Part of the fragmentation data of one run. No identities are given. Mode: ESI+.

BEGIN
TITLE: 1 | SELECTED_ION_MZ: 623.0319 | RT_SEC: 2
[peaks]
    125.990(10)
    180.855(6)
    204.968(7)
    229.930(5)
    248.979(5)
    269.933(5)
    289.940(8)
    290.925(11)
    309.978(5)
    331.955(11)
    334.957(5)
    349.962(9)
    351.963(6)
    366.876(5)
    393.971(25)
    394.983(6)
    395.973(8)
    413.172(5)
    413.974(21)
    414.960(5)
    414.992(5)
    415.972(12)
    455.983(19)
    456.984(7)
    457.983(7)
    475.999(18)
    477.989(33)
    478.983(9)
    494.003(5)
    530.289(6)
    536.851(6)
    540.006(84)
    540.086(7)
    541.008(21)
    558.015(22)
    623.030(100)
END

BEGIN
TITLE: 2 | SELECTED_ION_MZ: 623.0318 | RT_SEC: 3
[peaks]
    105.984(6)
    113.943(5)
    191.958(8)
    276.820(6)
    289.941(7)
    290.930(9)
    291.936(9)
    329.951(6)
    329.977(5)
    331.955(7)
    333.950(7)
    349.965(6)
    351.963(10)
    352.943(6)
    353.958(7)
    391.971(7)
    393.967(15)
    395.906(5)
    395.973(12)
    413.979(16)
    415.974(12)
    455.989(17)
    456.996(7)
    475.993(19)
    476.997(5)
    477.992(36)
    478.997(6)
    494.004(7)
    538.003(7)
    540.008(92)
    541.015(10)
    558.022(26)
    559.017(8)
    620.961(6)
    621.344(5)
    623.032(100)
END

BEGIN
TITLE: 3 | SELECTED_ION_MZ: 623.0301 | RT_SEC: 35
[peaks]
    228.975(5)
    229.922(5)
    232.920(6)
    247.925(6)
    264.993(5)
    268.993(6)
    269.942(8)
    287.947(12)
    289.940(10)
    290.927(10)
    291.936(6)
    331.953(6)
    333.955(5)
    351.961(13)
    352.939(8)
    353.960(9)
    354.938(7)
    391.982(7)
    393.972(18)
    395.965(7)
    413.979(12)
    414.972(5)
    415.973(15)
    416.977(11)
    435.081(5)
    453.143(6)
    455.987(26)
    457.993(7)
    475.990(15)
    477.988(39)
    514.208(7)
    540.006(63)
    541.014(12)
    558.015(33)
    602.021(7)
    623.029(100)
END

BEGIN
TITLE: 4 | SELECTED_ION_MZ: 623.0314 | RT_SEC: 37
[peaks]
    123.996(7)
    125.990(7)
    182.967(6)
    229.926(6)
    267.936(6)
    269.993(6)
    287.950(7)
    292.923(6)
    308.981(6)
    309.985(6)
    311.000(7)
    313.023(6)
    331.952(6)
    351.961(11)
    352.945(9)
    393.972(17)
    402.198(6)
    411.980(8)
    415.211(8)
    415.972(13)
    442.304(6)
    455.985(14)
    456.987(8)
    457.986(12)
    461.125(6)
    475.991(15)
    477.987(44)
    478.982(9)
    513.199(7)
    520.001(7)
    540.005(97)
    541.007(7)
    544.324(6)
    558.015(28)
    559.016(9)
    623.030(100)
END

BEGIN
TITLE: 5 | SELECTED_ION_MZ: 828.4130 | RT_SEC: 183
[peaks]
    112.062(17)
    115.051(13)
    120.010(11)
    127.032(11)
    175.053(11)
    181.101(14)
    242.150(26)
    242.191(12)
    244.915(12)
    276.119(20)
    278.188(11)
    286.138(17)
    326.153(11)
    341.151(12)
    345.133(11)
    357.175(13)
    360.153(11)
    392.208(15)
    402.195(15)
    412.207(11)
    415.090(17)
    419.911(11)
    428.172(11)
    470.179(11)
    471.197(13)
    487.181(11)
    488.080(11)
    488.196(100)
    489.197(41)
    506.181(11)
    513.295(11)
    587.264(18)
    588.265(20)
    607.368(11)
    681.363(11)
    828.403(33)
END

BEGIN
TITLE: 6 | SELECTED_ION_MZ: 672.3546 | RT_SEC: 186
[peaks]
    86.093(8)
    129.109(6)
    147.076(8)
    155.083(6)
    167.054(6)
    197.128(12)
    198.130(6)
    199.177(8)
    215.138(6)
    226.119(31)
    227.123(6)
    229.126(5)
    244.093(14)
    244.130(48)
    245.081(10)
    254.146(6)
    261.122(9)
    262.105(19)
    268.163(6)
    282.136(5)
    291.815(5)
    296.195(9)
    297.246(5)
    314.232(6)
    343.127(6)
    346.138(5)
    348.193(6)
    359.157(100)
    359.215(7)
    360.159(30)
    361.172(10)
    458.228(7)
    459.224(6)
    465.747(6)
    607.353(5)
    672.356(6)
END

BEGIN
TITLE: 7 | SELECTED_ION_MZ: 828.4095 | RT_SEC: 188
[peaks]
    183.151(4)
    199.078(4)
    201.119(3)
    213.086(4)
    242.152(14)
    242.192(3)
    244.089(6)
    259.094(7)
    265.074(4)
    276.117(9)
    286.131(3)
    341.145(13)
    341.222(9)
    342.131(7)
    371.062(4)
    391.149(6)
    409.222(4)
    424.195(4)
    470.188(8)
    471.166(12)
    488.200(100)
    488.302(3)
    489.203(22)
    490.200(6)
    554.304(4)
    557.158(4)
    569.297(3)
    587.264(21)
    588.264(6)
    644.000(4)
    653.808(4)
    681.350(5)
    715.943(4)
    739.342(3)
    811.383(4)
    828.408(18)
END

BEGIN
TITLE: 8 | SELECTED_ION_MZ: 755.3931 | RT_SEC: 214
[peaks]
    86.101(16)
    116.075(8)
    147.079(7)
    169.101(15)
    184.106(8)
    201.850(9)
    203.083(8)
    211.144(7)
    212.105(71)
    213.107(9)
    217.940(8)
    229.153(100)
    233.148(8)
    270.117(9)
    298.141(9)
    316.150(16)
    325.183(9)
    343.190(8)
    369.210(8)
    377.221(9)
    413.206(14)
    440.252(96)
    441.257(26)
    483.240(7)
    492.063(10)
    510.225(10)
    512.290(7)
    526.574(9)
    527.252(9)
    528.241(13)
    553.336(8)
    587.105(7)
    595.337(7)
    645.049(8)
    699.217(9)
    755.387(11)
END

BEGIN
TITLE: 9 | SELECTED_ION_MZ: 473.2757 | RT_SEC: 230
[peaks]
    80.040(9)
    111.059(11)
    120.081(18)
    146.025(7)
    155.117(8)
    167.092(8)
    199.180(16)
    215.139(13)
    217.135(23)
    218.133(8)
    226.151(8)
    227.186(9)
    229.154(100)
    230.168(9)
    232.778(10)
    241.060(8)
    241.094(8)
    245.126(16)
    248.913(7)
    261.147(7)
    269.014(8)
    271.056(9)
    280.104(8)
    281.110(7)
    285.063(7)
    295.142(9)
    296.109(7)
    297.092(7)
    321.225(8)
    341.156(7)
    354.079(8)
    354.914(8)
    370.089(8)
    376.220(7)
    383.125(7)
    414.098(8)
END

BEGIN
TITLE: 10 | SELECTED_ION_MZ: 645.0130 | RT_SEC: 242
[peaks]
    100.072(48)
    102.057(48)
    159.101(51)
    183.105(63)
    184.190(58)
    211.147(54)
    214.110(65)
    216.142(62)
    233.069(49)
    235.145(56)
    237.153(47)
    263.145(47)
    266.893(54)
    270.196(54)
    284.127(55)
    296.185(77)
    309.848(54)
    335.110(59)
    370.212(55)
    383.268(56)
    388.119(61)
    398.798(55)
    407.116(53)
    417.158(47)
    458.133(51)
    476.260(57)
    479.180(66)
    513.988(49)
    530.789(55)
    532.273(64)
    537.763(47)
    538.211(47)
    560.198(48)
    580.559(61)
    643.278(49)
    645.012(100)
END

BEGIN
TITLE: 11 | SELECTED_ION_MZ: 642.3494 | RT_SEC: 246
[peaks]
    116.066(18)
    129.142(18)
    178.048(15)
    180.900(17)
    182.087(16)
    199.188(21)
    203.102(42)
    204.150(15)
    213.159(26)
    227.178(20)
    229.117(15)
    240.120(19)
    243.136(17)
    245.086(15)
    249.164(15)
    300.156(100)
    301.156(19)
    309.383(17)
    323.077(15)
    331.242(22)
    354.689(18)
    359.007(15)
    366.150(22)
    397.152(15)
    492.288(16)
    501.237(15)
    513.159(17)
    530.931(15)
    532.237(20)
    540.265(15)
    542.216(16)
    569.998(16)
    574.230(17)
    582.323(31)
    590.255(16)
    639.397(16)
END

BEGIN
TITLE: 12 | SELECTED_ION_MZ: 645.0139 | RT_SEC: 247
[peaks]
    86.093(16)
    120.085(21)
    171.094(23)
    195.118(16)
    195.140(20)
    200.183(18)
    203.100(90)
    204.098(18)
    226.121(15)
    227.189(24)
    229.059(19)
    239.126(21)
    241.938(15)
    244.131(15)
    248.111(14)
    258.909(15)
    270.180(14)
    275.100(18)
    281.086(15)
    300.153(100)
    300.190(17)
    301.163(27)
    310.141(17)
    319.111(15)
    323.170(15)
    341.178(15)
    374.177(19)
    414.110(17)
    444.284(21)
    453.275(14)
    460.263(16)
    536.013(18)
    540.223(16)
    548.226(34)
    551.168(15)
    599.243(15)
END

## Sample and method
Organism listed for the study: Homo sapiens
Acquired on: maXis
Preparation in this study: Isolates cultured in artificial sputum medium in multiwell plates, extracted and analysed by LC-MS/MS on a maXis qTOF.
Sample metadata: material: culture; medium: artificial sputum medium
Dataset: CF Strains ASM Media
Accession: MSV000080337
